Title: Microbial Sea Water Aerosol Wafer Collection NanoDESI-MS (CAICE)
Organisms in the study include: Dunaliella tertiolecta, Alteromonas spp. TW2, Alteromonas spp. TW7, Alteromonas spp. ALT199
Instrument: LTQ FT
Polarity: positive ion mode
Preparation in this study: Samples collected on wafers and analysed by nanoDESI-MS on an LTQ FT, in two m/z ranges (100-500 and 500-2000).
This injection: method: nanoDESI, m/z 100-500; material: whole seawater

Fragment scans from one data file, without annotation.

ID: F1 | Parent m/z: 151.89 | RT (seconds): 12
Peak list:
(146.65 54%)
(137.95 35%)
(134.95 34%)
(134.04 2%)
(125.82 4%)
(110.84 100%)
(88.93 49%)
(63.92 22%)

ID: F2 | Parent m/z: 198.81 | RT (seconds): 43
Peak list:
(181.02 36%)
(180.00 5%)
(167.00 100%)
(162.77 25%)
(139.00 4%)
(130.86 11%)
(110.96 80%)

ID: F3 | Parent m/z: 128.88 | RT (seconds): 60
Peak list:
(125.80 99%)
(123.32 100%)
(116.89 87%)
(116.32 9%)
(114.40 54%)
(112.00 4%)
(111.01 19%)
(107.91 4%)

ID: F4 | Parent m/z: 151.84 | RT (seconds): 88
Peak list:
(146.77 93%)
(137.97 61%)
(134.99 64%)
(134.04 4%)
(125.79 10%)
(110.95 100%)
(88.92 95%)
(63.90 24%)
(60.95 4%)

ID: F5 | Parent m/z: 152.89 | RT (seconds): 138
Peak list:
(147.32 4%)
(146.67 99%)
(137.97 56%)
(134.98 22%)
(125.86 13%)
(120.96 4%)
(116.86 4%)
(111.00 6%)
(88.93 100%)

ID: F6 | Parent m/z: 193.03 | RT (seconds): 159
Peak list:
(175.08 7%)
(157.61 4%)
(156.73 100%)
(147.98 25%)
(134.96 14%)
(132.96 9%)

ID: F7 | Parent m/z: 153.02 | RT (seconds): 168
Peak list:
(147.36 3%)
(146.73 100%)
(138.55 2%)
(137.93 48%)
(134.97 14%)
(134.09 2%)
(125.82 2%)
(120.95 12%)
(88.94 100%)
(68.92 8%)

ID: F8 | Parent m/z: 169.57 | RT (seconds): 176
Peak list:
(157.41 3%)
(156.91 15%)
(152.05 9%)
(150.92 100%)
(136.99 13%)
(123.04 43%)
(108.99 15%)
(94.96 10%)
(68.91 5%)

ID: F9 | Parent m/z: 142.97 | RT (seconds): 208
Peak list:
(131.12 24%)
(130.29 100%)
(124.97 17%)
(123.96 5%)
(122.46 5%)
(121.46 4%)
(110.96 21%)
(96.96 2%)
(59.91 4%)

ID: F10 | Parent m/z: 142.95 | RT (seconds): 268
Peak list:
(131.08 19%)
(130.30 100%)
(125.02 20%)
(124.00 4%)
(122.50 3%)
(121.50 3%)
(110.96 25%)
(96.95 6%)
(59.91 4%)

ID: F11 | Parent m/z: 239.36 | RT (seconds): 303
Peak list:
(222.09 4%)
(221.10 100%)
(207.10 44%)
(195.00 11%)
(193.03 42%)
(181.05 39%)
(179.08 32%)
(152.96 9%)
(138.95 8%)
(125.00 4%)
(123.00 36%)
(110.90 38%)

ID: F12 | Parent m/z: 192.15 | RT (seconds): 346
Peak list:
(179.85 16%)
(175.00 2%)
(157.45 13%)
(156.66 100%)
(148.00 17%)
(134.92 14%)

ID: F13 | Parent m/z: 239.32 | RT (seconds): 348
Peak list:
(221.05 100%)
(207.04 50%)
(202.91 5%)
(193.04 55%)
(181.02 41%)
(178.99 44%)
(165.05 10%)
(152.96 9%)
(151.05 9%)
(139.00 16%)
(125.00 13%)
(122.99 59%)
(110.92 57%)

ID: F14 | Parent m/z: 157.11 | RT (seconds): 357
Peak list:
(145.32 4%)
(139.05 10%)
(124.83 100%)
(111.91 6%)
(109.96 58%)
(102.04 4%)

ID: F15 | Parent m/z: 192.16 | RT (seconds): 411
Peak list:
(179.82 3%)
(156.84 100%)
(148.01 26%)
(146.91 4%)
(134.91 16%)
(132.91 3%)
(68.91 3%)

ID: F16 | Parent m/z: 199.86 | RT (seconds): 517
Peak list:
(181.02 24%)
(167.01 100%)
(155.00 2%)
(139.04 13%)
(125.00 2%)
(110.98 19%)

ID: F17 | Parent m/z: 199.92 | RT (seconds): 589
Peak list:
(187.68 11%)
(181.01 23%)
(167.01 100%)
(155.00 2%)
(138.99 9%)
(110.99 9%)

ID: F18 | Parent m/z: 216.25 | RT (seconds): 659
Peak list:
(199.02 64%)
(183.04 25%)
(180.23 10%)
(179.72 23%)
(172.00 4%)
(68.94 100%)

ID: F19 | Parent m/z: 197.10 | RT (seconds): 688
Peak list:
(179.07 6%)
(165.03 15%)
(161.28 15%)
(160.62 100%)
(151.99 14%)
(124.95 2%)
(122.94 14%)
(82.87 2%)
(68.93 2%)

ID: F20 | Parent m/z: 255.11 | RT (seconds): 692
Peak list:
(237.09 56%)
(236.09 4%)
(223.01 35%)
(197.09 4%)
(194.91 4%)
(186.96 100%)
(183.01 66%)
(181.01 48%)
(172.96 33%)
(139.00 23%)
(136.96 9%)
(124.98 46%)
(123.00 23%)

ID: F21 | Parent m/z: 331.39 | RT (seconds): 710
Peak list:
(313.10 18%)
(287.09 6%)
(273.10 17%)
(240.18 100%)
(203.10 7%)
(193.05 4%)

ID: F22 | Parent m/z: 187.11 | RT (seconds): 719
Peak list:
(174.75 27%)
(170.01 29%)
(168.88 78%)
(154.98 21%)
(142.89 77%)
(104.93 100%)
(98.87 23%)

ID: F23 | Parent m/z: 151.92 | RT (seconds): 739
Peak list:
(146.78 28%)
(137.93 22%)
(134.96 49%)
(125.86 2%)
(110.93 100%)
(88.94 30%)
(63.87 25%)
